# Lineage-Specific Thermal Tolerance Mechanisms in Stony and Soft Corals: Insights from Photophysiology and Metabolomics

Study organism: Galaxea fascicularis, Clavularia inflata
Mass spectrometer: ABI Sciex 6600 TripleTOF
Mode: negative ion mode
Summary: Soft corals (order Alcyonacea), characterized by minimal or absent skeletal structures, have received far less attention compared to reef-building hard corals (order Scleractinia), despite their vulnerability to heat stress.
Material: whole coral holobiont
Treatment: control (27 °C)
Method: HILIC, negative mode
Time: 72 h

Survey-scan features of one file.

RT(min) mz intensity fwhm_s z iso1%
5.95 945.865 4.4e3 2 - -
5.95 568.974 4.0e3 10 - -
5.95 381.006 3.7e3 8 - -
5.96 610.932 1.5e4 8 - -
5.96 630.932 1.4e4 8 - -
5.96 932.874 1.0e4 9 - -
5.96 998.850 9.6e3 6 - -
5.96 757.898 7.7e3 4 - -
5.96 365.030 7.4e3 11 - -
5.96 536.944 7.1e3 3 - -
5.96 600.958 6.3e3 9 - -
5.96 534.985 6.0e3 9 - -
5.96 716.905 5.2e3 4 - -
5.96 652.438 5.2e3 6 - -
5.96 182.012 4.7e3 10 - -
5.96 528.934 3.5e3 4 - -
5.97 892.884 3.1e4 7 - -
5.97 826.912 3.0e4 9 - -
5.97 745.916 2.7e4 7 - -
5.97 712.934 2.1e4 7 - -
5.97 577.950 1.5e4 4 - -
5.97 839.902 1.4e4 6 - -
5.97 1014.881 9.9e3 6 - -
5.97 1162.854 7.8e3 3 - -
5.97 910.916 6.9e3 7 - -
5.97 1096.881 6.7e3 7 - -
5.97 599.454 6.4e3 7 - -
5.97 982.901 5.5e3 6 - -
5.97 881.402 4.9e3 4 2 86
5.97 650.976 4.8e3 8 - -
5.97 672.432 4.6e3 6 - -
5.97 463.010 4.6e3 8 - -
5.97 1178.887 4.2e3 7 - -
5.97 589.924 4.2e3 7 - -
5.97 842.878 3.2e3 3 - -
5.97 558.948 3.1e3 8 - -
5.98 692.935 3.8e4 7 - -
5.98 908.916 3.5e4 7 - -
5.98 974.889 2.9e4 7 1 30
5.98 827.918 2.8e4 7 1 25
5.98 1138.893 2.1e4 6 1 32
5.98 671.930 1.6e4 7 - -
5.98 847.920 1.4e4 6 - -
5.98 640.454 1.1e4 6 - -
5.98 765.918 1.1e4 7 - -
5.98 142.996 1.0e4 9 - -
5.98 1015.893 1.0e4 3 - -
5.98 806.919 1.0e4 7 - -
5.98 798.900 9.6e3 7 - -
5.98 607.465 8.7e3 6 2 41
5.98 869.427 8.0e3 6 - -
5.98 900.901 7.7e3 4 - -
5.98 953.882 7.5e3 7 - -
5.98 933.888 7.4e3 7 1 49
5.98 1097.882 7.3e3 5 - -
5.98 156.028 7.0e3 8 - -
5.98 963.902 6.8e3 5 - -
5.98 504.973 5.5e3 3 - -
5.98 746.423 5.1e3 6 - -
5.98 619.452 4.5e3 7 - -
5.98 912.895 4.3e3 4 - -
5.98 922.408 4.3e3 7 - -
5.98 922.897 3.9e3 6 - -
5.98 986.868 3.7e3 3 - -
5.98 975.390 3.5e3 6 - -
5.98 1016.390 3.5e3 5 - -
5.98 483.965 3.4e3 3 - -
5.98 611.432 3.3e3 4 - -
5.98 589.997 2.6e3 7 - -
5.99 681.456 2.0e4 6 - -
5.99 962.913 1.9e4 2 - -
5.99 804.454 1.8e4 4 2 90
5.99 451.981 1.5e4 10 - -
5.99 693.436 1.3e4 6 - -
5.99 1044.916 1.2e4 5 2 63
5.99 524.963 1.0e4 7 - -
5.99 701.453 9.7e3 6 - -
5.99 828.420 8.3e3 6 2 85
5.99 787.418 7.3e3 6 - -
5.99 994.890 5.7e3 6 - -
5.99 536.948 5.6e3 6 - -
5.99 492.004 4.5e3 7 - -
5.99 410.002 3.7e3 10 - -
5.99 546.475 3.6e3 3 - -
5.99 627.015 3.1e3 7 - -
6.00 565.967 2.8e4 6 - -
6.00 794.936 2.4e4 6 - -
6.00 545.971 1.8e4 6 - -
6.00 816.438 1.7e4 3 2 60
6.00 876.934 1.7e4 5 - -
6.00 734.438 1.5e4 6 2 49
6.00 880.903 1.2e4 7 - -
6.00 648.471 1.1e4 6 - -
6.00 992.917 1.1e4 4 - -
6.00 770.977 9.9e3 4 - -
6.00 742.457 9.7e3 5 - -
6.00 864.952 9.5e3 3 - -
6.00 553.987 8.5e3 5 - -
6.00 660.453 7.6e3 7 2 67
6.00 811.977 4.5e3 3 - -
6.00 566.466 4.3e3 6 - -
6.00 1156.428 4.2e3 3 - -
6.00 558.452 3.5e3 8 - -
6.01 897.944 3.8e4 4 - -
6.01 791.979 3.8e4 3 - -
6.01 659.951 3.6e4 6 1 14
6.01 938.945 3.6e4 4 1 24
6.01 729.971 3.5e4 4 - -
6.01 1196.935 3.2e4 4 1 39
6.01 1149.010 3.0e4 4 1 32
6.01 832.978 2.9e4 3 - -
6.01 1056.890 2.9e4 6 1 29
6.01 710.477 2.7e4 4 - -
6.01 990.918 2.7e4 7 - -
6.01 835.937 2.6e4 5 - -
6.01 942.994 2.6e4 5 1 41
6.01 816.445 2.6e4 4 - -
6.01 753.934 2.4e4 6 - -
6.01 1043.048 2.2e4 2 - -
6.01 669.475 2.2e4 4 - -
6.01 979.946 2.1e4 4 1 29
6.01 898.444 2.0e4 3 - -
6.01 775.439 1.9e4 5 2 51
6.01 1003.911 1.8e4 4 - -
6.01 751.477 1.7e4 3 - -
6.01 823.962 1.7e4 5 - -
6.01 792.475 1.5e4 4 - -
6.01 898.931 1.5e4 3 - -
6.01 845.460 1.5e4 4 - -
6.01 689.470 1.5e4 4 - -
6.01 888.917 1.5e4 6 - -
6.01 876.945 1.4e4 6 - -
6.01 857.439 1.4e4 5 2 81
6.01 1130.960 1.4e4 4 - -
6.01 673.024 1.3e4 6 - -
6.01 886.462 1.3e4 3 2 98
6.01 955.986 1.3e4 2 - -
6.01 951.424 1.3e4 4 - -
6.01 1061.956 1.3e4 2 - -
6.01 939.443 1.3e4 4 2 68
6.01 1126.909 1.2e4 4 1 52
6.01 917.938 1.1e4 5 - -
6.01 910.426 1.1e4 5 - -
6.01 594.987 1.0e4 4 - -
6.01 929.922 1.0e4 4 - -
6.01 1033.432 9.8e3 4 - -
6.01 980.444 9.7e3 4 2 63
6.01 992.427 9.6e3 4 - -
6.01 833.477 9.1e3 4 - -
6.01 958.931 8.9e3 3 - -
6.01 1086.408 8.2e3 2 2 72
6.01 1004.409 7.5e3 5 2 102
6.01 905.971 7.1e3 4 - -
6.01 795.436 6.7e3 6 - -
6.01 783.456 6.6e3 4 - -
6.01 1021.447 6.2e3 4 - -
6.01 1109.877 6.1e3 4 - -
6.01 1098.869 5.6e3 6 - -
6.01 385.798 5.6e3 6 - -
6.01 877.437 5.4e3 5 - -
6.01 999.943 5.1e3 4 - -
6.01 1168.917 5.1e3 2 - -
6.01 676.993 5.1e3 6 - -
6.01 1023.910 4.9e3 4 - -
6.01 732.981 4.9e3 5 - -
6.01 373.010 4.6e3 5 - -
6.01 713.433 4.5e3 6 - -
6.01 467.537 4.4e3 5 - -
6.01 484.041 4.2e3 4 - -
6.01 320.033 3.5e3 6 - -
6.01 573.165 3.3e3 5 - -
6.01 1151.871 3.3e3 5 - -
6.02 991.926 3.1e4 5 - -
6.02 722.457 2.8e4 4 2 60
6.02 782.955 2.7e4 5 - -
6.02 1072.918 2.5e4 6 1 84
6.02 763.458 2.1e4 4 - -
6.02 628.475 1.7e4 5 - -
6.02 962.902 1.7e4 5 - -
6.02 914.980 1.5e4 3 - -
6.02 1020.943 1.5e4 4 - -
6.02 140.575 1.5e4 7 - -
6.02 1154.926 1.2e4 6 1 87
6.02 921.902 1.0e4 5 - -
6.02 635.990 1.0e4 4 - -
6.02 304.057 8.4e3 5 - -
6.02 730.473 8.0e3 4 - -
6.02 836.435 7.4e3 5 - -
6.02 1179.889 7.1e3 4 - -
6.02 963.404 6.3e3 6 - -
6.02 291.006 5.7e3 4 - -
6.02 693.931 5.6e3 6 - -
6.02 754.438 5.6e3 7 - -
6.02 549.278 5.4e3 4 - -
6.02 327.999 5.4e3 9 - -
6.02 222.316 4.4e3 6 - -
6.02 545.016 3.7e3 4 - -
6.02 127.001 3.2e3 4 - -
6.02 343.922 2.8e3 9 - -
6.03 651.933 2.7e4 7 - -
